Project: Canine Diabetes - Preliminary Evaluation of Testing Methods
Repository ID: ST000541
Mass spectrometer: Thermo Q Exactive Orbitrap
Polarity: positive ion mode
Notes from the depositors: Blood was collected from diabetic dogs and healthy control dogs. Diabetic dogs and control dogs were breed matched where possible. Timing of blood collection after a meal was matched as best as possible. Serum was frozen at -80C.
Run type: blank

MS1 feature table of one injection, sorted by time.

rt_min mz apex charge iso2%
0.84 299.1271 2.6e5 - -
0.84 229.0853 2.5e5 - -
0.84 287.1273 2.3e5 - -
0.84 271.0956 2.2e5 - -
0.84 315.1219 2.2e5 - -
0.84 247.0958 2.1e5 - -
0.84 313.1427 2.0e5 - -
0.84 116.5282 2.0e5 - -
0.84 329.1374 1.8e5 - -
0.84 211.0959 1.8e5 - -
0.84 221.1164 1.8e5 - -
0.84 146.0810 1.8e5 - -
0.84 297.1111 1.7e5 - -
0.84 261.1114 1.7e5 - -
0.84 168.0652 1.6e5 - -
0.84 211.0593 1.5e5 - -
0.84 182.0890 1.5e5 - -
0.84 199.0961 1.4e5 - -
0.84 109.5205 1.2e5 - -
0.84 172.0181 1.1e5 - -
0.84 113.5230 1.0e5 - -
0.85 142.0336 4.8e5 - -
0.85 147.0802 3.5e5 - -
0.85 140.0783 2.8e5 - -
0.85 201.0906 2.2e5 - -
0.85 75.0441 1.6e5 - -
0.85 107.5230 1.5e5 - -
0.85 156.1095 1.0e5 - -
0.85 170.0809 9.1e4 - -
0.85 223.1315 7.2e4 - -
0.85 122.0363 7.9e4 - -
0.85 186.1122 7.7e4 - -
0.85 82.0223 7.7e4 - -
0.85 202.1433 1.1e5 - -
0.86 187.0961 1.1e5 - -
0.86 93.0699 1.1e5 - -
0.86 107.0307 9.8e4 - -
0.86 140.9815 8.0e4 - -
0.86 133.1011 7.4e4 - -
0.86 170.1173 7.4e4 - -
0.87 154.0938 1.5e5 - -
0.87 79.0542 9.7e4 - -
0.87 125.0309 9.6e4 - -
0.87 211.0747 8.9e4 - -
0.87 87.0804 8.2e4 - -
0.87 126.0387 6.9e4 - -
0.87 187.1688 6.8e4 - -
0.87 193.9887 2.0e5 - -
0.87 128.0360 1.4e5 - -
0.87 88.0474 1.3e5 - -
0.87 110.0201 7.9e4 - -
0.87 168.1097 7.8e4 - -
0.88 100.0473 5.5e5 - -
0.88 187.0382 7.7e4 - -
0.88 152.0418 7.5e4 - -
0.88 197.0590 7.1e4 - -
0.88 95.5230 1.3e5 - -
0.88 155.9739 9.4e4 - -
0.88 128.0462 7.9e4 - -
0.88 173.0960 1.6e5 - -
0.88 177.9572 8.9e4 - -
0.89 90.0914 1.0e5 - -
0.90 135.0803 5.8e5 - -
0.90 179.1062 4.0e5 - -
0.90 149.0959 3.9e5 - -
0.90 191.1062 3.4e5 - -
0.90 163.1114 1.5e5 - -
0.90 213.0906 1.3e5 - -
0.90 217.1218 1.0e5 - -
0.90 124.0515 9.0e4 - -
0.90 168.1016 8.6e4 - -
0.90 108.0807 8.0e4 - -
0.90 163.0455 7.6e4 - -
0.90 162.1123 7.6e4 - -
0.90 137.0960 5.9e5 1 -
0.90 161.0958 2.4e5 - -
0.90 159.0802 1.9e5 - -
0.90 145.0644 1.8e5 - -
0.90 142.9619 1.1e5 - -
0.90 187.1113 7.8e4 - -
0.90 176.0784 7.2e4 - -
0.90 122.0362 7.1e4 - -
0.90 133.0858 7.0e4 - -
0.90 122.0677 6.8e4 - -
0.90 176.9717 4.2e5 - -
0.90 186.9559 4.0e5 - -
0.90 124.0396 2.3e5 - -
0.90 158.0810 1.7e5 - -
0.90 84.0809 6.7e4 - -
0.91 204.9665 9.5e4 - -
0.91 156.9657 9.5e4 - -
0.91 110.0202 7.8e4 - -
0.92 122.0601 2.1e5 - -
0.92 101.0345 9.0e4 - -
0.92 211.2051 8.6e4 - -
0.92 101.0707 6.8e4 - -
0.92 155.0537 2.2e5 - -
0.92 299.2574 1.5e5 - -
0.92 148.0391 8.8e4 - -
0.92 128.1147 7.4e4 - -
0.93 140.1069 1.7e5 - -
0.93 151.0341 1.0e5 - -
0.93 165.1634 7.9e4 - -
0.93 158.0026 6.1e5 - -
0.93 140.9615 8.0e4 - -
0.93 115.0574 8.0e4 - -
0.94 269.2105 7.0e4 - -
0.94 230.1742 6.6e4 - -
0.94 223.1309 7.0e4 - -
0.94 119.0307 2.0e5 - -
0.94 253.2156 6.9e4 - -
0.95 94.0054 7.4e4 - -
0.95 131.9296 7.0e4 - -
0.95 222.0967 5.4e5 - -
0.95 187.0599 5.2e5 - -
0.95 142.0335 3.2e5 - -
0.95 130.5256 2.4e5 - -
0.95 121.5204 2.0e5 - -
0.95 250.1279 1.9e5 - -
0.95 180.0861 1.8e5 - -
0.95 221.0802 1.5e5 - -
0.95 139.5309 1.4e5 - -
0.95 342.1388 1.2e5 - -
0.95 219.0645 1.1e5 - -
0.95 233.0797 1.1e5 - -
0.95 112.5151 1.0e5 - -
0.95 285.1112 9.5e4 - -
0.95 129.0190 9.4e4 - -
0.95 243.1008 9.1e4 - -
0.95 247.0956 8.8e4 - -
0.95 179.0341 8.2e4 - -
0.95 128.0463 8.1e4 - -
0.95 207.1358 7.6e4 - -
0.95 186.1122 7.4e4 - -
0.95 125.0310 7.2e4 - -
0.95 178.0574 7.2e4 - -
0.95 115.0501 1.5e5 - -
0.95 100.5151 9.1e4 - -
0.95 122.5282 7.2e4 - -
0.95 113.5228 7.0e4 - -
0.96 140.0425 3.6e5 - -
0.96 225.2207 7.6e4 - -
0.96 216.1586 7.4e4 - -
0.96 120.0556 7.1e4 - -
0.98 116.0822 1.0e5 - -
0.98 225.1478 6.7e4 - -
0.98 170.9727 9.2e4 - -
0.98 154.1226 7.2e4 - -
1.00 106.5389 7.7e4 - -
1.01 110.0086 1.3e5 - -
1.01 104.0454 7.8e4 - -
1.01 100.9315 7.0e4 - -
1.01 126.0270 2.7e5 - -
1.02 80.0495 1.5e5 - -
1.05 139.9632 2.6e5 - -
1.05 146.0296 8.3e4 - -
1.05 90.0197 6.7e4 - -
1.06 101.0707 7.2e4 - -
1.07 142.9619 9.8e4 - -
1.08 113.0707 1.1e5 - -
1.09 187.1688 7.8e4 - -
1.10 74.0965 3.3e5 - -
1.10 166.9863 7.7e4 - -
1.11 176.9802 6.7e4 - -
1.14 104.0705 1.4e5 - -
1.16 115.0284 1.4e5 - -
1.16 174.9913 1.0e5 - -
1.16 102.0130 8.6e4 - -
1.17 142.9617 8.9e4 - -
1.17 212.0750 2.2e5 - -
1.17 163.0455 7.6e4 - -
1.17 122.5470 1.3e5 - -
1.20 131.0812 1.1e5 - -
1.20 120.0236 4.7e5 - -
1.21 130.0079 3.4e5 - -
1.21 99.5124 9.7e4 - -
1.21 111.0202 7.3e4 - -
1.21 199.9963 7.0e4 - -
1.21 82.5371 2.6e5 - -
1.22 168.0159 8.8e4 - -
1.22 142.9616 7.5e4 - -
1.22 111.0392 5.7e5 - -
1.22 162.9975 4.3e5 - -
1.22 100.0328 4.0e5 - -
1.22 143.0394 2.1e5 - -
1.23 138.9858 1.1e5 - -
1.23 140.9814 8.9e4 - -
1.23 195.9931 7.5e4 - -
1.23 110.0201 1.5e5 - -
1.23 142.9619 7.9e4 - -
1.24 176.0132 1.7e5 - -
1.24 94.0451 7.4e4 - -
1.24 186.0183 7.2e4 - -
1.24 122.0191 4.9e5 - -
1.24 180.9895 2.1e5 - -
1.24 190.9929 7.7e4 - -
1.24 98.5121 6.2e5 - -
1.24 145.0350 3.5e5 - -
1.24 151.0344 2.3e5 - -
1.24 183.9884 1.8e5 - -
1.24 137.9867 1.3e5 - -
1.25 173.0297 1.2e5 - -
1.26 102.5354 2.1e5 - -
1.27 136.0616 7.1e4 - -
1.27 142.9612 7.1e4 - -
1.27 119.0010 1.0e5 - -
1.30 141.9779 1.5e5 - -
1.31 195.9678 1.1e5 - -
1.32 266.0172 2.1e5 - -
1.32 173.4910 1.4e5 - -
1.34 164.4857 6.7e4 - -
1.34 107.0702 2.1e5 - -
1.35 124.0968 1.6e5 - -
1.38 142.9618 9.2e4 - -
1.47 157.9736 2.0e5 - -
1.52 129.0543 5.3e5 - -
1.52 199.1048 1.0e5 - -
1.53 194.0297 3.2e5 - -
1.53 143.5078 2.0e5 - -
1.53 254.9657 1.1e5 - -
1.53 134.5025 5.3e5 - -
1.53 146.0105 2.7e5 - -
1.53 188.0402 7.4e4 - -
1.54 153.0032 1.1e5 - -
1.61 142.9620 9.0e4 - -
1.65 89.0710 2.1e5 - -
1.67 160.9724 1.0e5 - -
1.71 130.0498 3.8e5 - -
1.73 142.9621 1.0e5 - -
1.82 139.0504 1.2e5 - -
1.96 152.9468 1.1e5 - -
2.00 167.0554 9.6e4 - -
2.01 190.9850 7.6e4 - -
2.01 142.9619 7.6e4 - -
2.02 93.0366 7.2e4 - -
2.14 132.1018 1.0e5 - -
2.23 85.0842 7.2e4 - -
2.26 142.9621 9.1e4 - -
2.45 239.2363 1.1e5 - -
2.45 142.9622 8.4e4 - -
2.46 132.1018 1.3e5 - -
2.51 129.0542 3.0e5 - -
2.63 129.0540 2.9e5 - -
2.68 129.0540 2.8e5 - -
2.72 106.5390 6.6e4 - -
2.72 129.0541 2.9e5 - -
2.74 129.0539 2.8e5 - -
2.74 90.0197 8.5e4 - -
2.76 139.0503 2.0e5 - -
2.77 129.0541 2.6e5 - -
2.79 97.5337 9.2e4 - -
2.81 129.0541 2.8e5 - -
2.83 129.0540 2.7e5 - -
2.85 129.0540 2.8e5 - -
2.85 147.9894 7.6e4 - -
2.90 129.0533 2.4e5 - -
2.95 129.0533 2.6e5 - -
2.98 125.9607 7.4e4 - -
3.05 129.0538 2.6e5 - -
3.12 142.9622 8.3e4 - -
3.13 129.0542 2.7e5 - -
3.38 142.9617 7.2e4 - -
3.62 104.5233 1.7e5 - -
3.62 79.5195 1.5e5 - -
3.62 102.0207 7.3e4 - -
3.79 79.5195 1.2e5 - -
3.79 142.9622 8.5e4 - -
3.82 130.0164 7.3e4 - -
3.95 115.0284 6.7e4 - -
4.07 151.0963 3.2e5 - -
4.08 168.1227 1.2e5 - -
4.08 196.1540 9.1e4 - -
4.29 81.0142 8.2e4 - -
4.38 128.0191 4.4e5 - -
4.46 86.9927 7.9e4 - -
4.49 88.5248 1.2e5 - -
4.51 129.9788 9.6e4 - -
4.55 194.9432 7.1e4 - -
4.60 106.9919 1.6e5 - -
4.62 79.5195 1.2e5 - -
4.64 174.9844 6.8e4 - -
4.65 134.9867 1.9e5 - -
4.66 195.0873 5.1e5 - -
4.67 98.9842 3.5e5 - -
4.69 125.0025 2.3e5 - -
4.74 79.5195 1.3e5 - -
4.75 105.0032 2.4e5 - -
4.84 118.9626 7.9e4 - -
4.84 189.1269 7.0e4 - -
4.86 97.0076 1.5e5 - -
4.88 134.9576 7.3e4 - -
4.90 232.9275 7.6e4 - -
4.92 163.9646 8.1e4 - -
4.95 129.0540 2.0e5 - -
4.98 115.9699 7.8e4 - -
4.98 153.9556 1.8e5 - -
4.99 93.0153 1.2e5 - -
5.01 143.9586 1.1e5 - -
5.05 200.9467 7.7e4 - -
5.06 106.9631 7.2e4 - -
5.11 166.9861 3.9e5 - -
5.14 144.9609 2.0e5 - -
5.14 176.9803 1.2e5 - -
5.14 132.9980 8.3e4 - -
5.14 129.0540 1.9e5 - -
5.15 142.9622 7.4e4 - -
5.16 126.9980 3.8e5 - -
5.16 187.9639 1.1e5 - -
5.21 121.0718 1.4e5 - -
5.26 257.2468 3.8e5 - -
5.26 285.2782 2.2e5 - -
5.29 114.9710 1.0e5 - -
5.29 164.9704 8.1e4 - -
5.32 138.9912 1.3e5 - -
5.32 99.0033 2.9e5 - -
5.33 146.9372 8.6e4 - -
5.34 164.9479 2.0e5 - -
5.34 152.9972 2.0e5 - -
5.34 83.0216 4.4e5 - -
5.38 135.9452 2.8e5 - -
5.38 161.9689 1.8e5 - -
5.39 163.9400 1.3e5 - -
5.39 163.0027 8.7e4 - -
5.42 129.0538 1.9e5 - -
5.45 258.2510 7.0e4 - -
5.49 93.0546 1.6e5 - -
5.54 79.5195 1.2e5 - -
5.56 119.0894 9.9e4 - -
5.65 184.9851 4.9e5 - -
5.67 187.9864 1.0e5 - -
5.69 142.9621 6.9e4 - -
5.72 167.9768 1.8e5 - -
5.76 129.0522 2.9e5 - -
5.83 213.0176 6.8e4 - -
5.85 150.0139 5.4e5 - -
5.88 134.0446 9.9e4 - -
5.93 151.0348 2.8e5 1 16
5.93 82.0222 9.1e4 - -
5.94 202.1797 1.6e5 - -
5.94 224.1274 8.4e4 - -
5.96 132.0033 2.2e5 - -
5.97 211.0020 9.0e4 - -
5.99 82.0220 9.1e4 - -
6.01 82.0221 9.9e4 - -
6.04 158.0871 7.6e4 - -
6.04 152.1279 9.8e4 - -
6.08 82.0221 1.2e5 - -
6.10 119.0009 1.3e5 - -
6.10 122.0963 1.1e5 - -
6.10 101.5276 1.7e5 - -
6.11 131.0813 1.9e5 - -
6.17 195.1100 2.6e5 - -
6.18 90.0551 4.3e5 - -
6.18 156.1017 2.6e5 - -
6.18 82.5371 4.9e5 - -
6.18 173.1281 2.0e5 - -
6.18 83.0373 7.1e4 - -
6.19 199.9960 1.0e5 - -
6.19 82.0221 1.2e5 - -
6.21 166.0860 1.2e5 - -
6.22 82.0221 1.3e5 - -
6.22 129.0655 9.7e4 - -
6.25 202.1796 9.9e4 - -
6.28 82.0221 1.4e5 - -
6.30 118.1224 1.6e5 - -
6.36 108.0807 1.5e5 - -
6.39 90.5067 7.1e4 - -
6.40 82.0221 1.7e5 - -
6.40 124.0396 7.8e4 - -
6.42 90.5485 7.3e4 - -
6.44 90.5034 6.7e4 - -
6.45 123.0803 3.8e5 - -
6.45 116.5464 1.1e5 - -
6.45 128.0542 9.4e4 - -
6.47 90.5062 7.5e4 - -
6.48 172.9560 1.6e5 - -
6.49 185.6263 1.5e5 - -
6.49 161.0025 8.2e4 - -
6.49 90.5066 6.8e4 - -
6.50 152.1278 1.6e5 - -
6.50 117.0908 1.4e5 - -
6.51 150.0911 1.2e5 - -
6.52 140.1067 2.1e5 - -
6.55 190.9926 1.9e5 - -
6.55 90.5032 7.4e4 - -
6.57 102.0069 7.8e4 - -
6.59 90.5065 7.1e4 - -
6.61 90.5066 8.5e4 - -
6.61 90.5489 7.8e4 - -
6.63 83.5358 8.7e4 - -
6.63 240.1798 2.1e5 - -
6.63 212.1486 1.1e5 - -
6.63 85.0759 6.6e4 - -
6.64 166.1224 1.1e5 - -
6.64 89.5066 4.6e5 - -
6.66 102.0080 7.1e4 - -
6.66 89.5066 4.9e5 - -
6.66 90.5068 7.3e4 - -
6.68 102.0613 7.9e4 - -
6.69 90.5487 7.9e4 - -
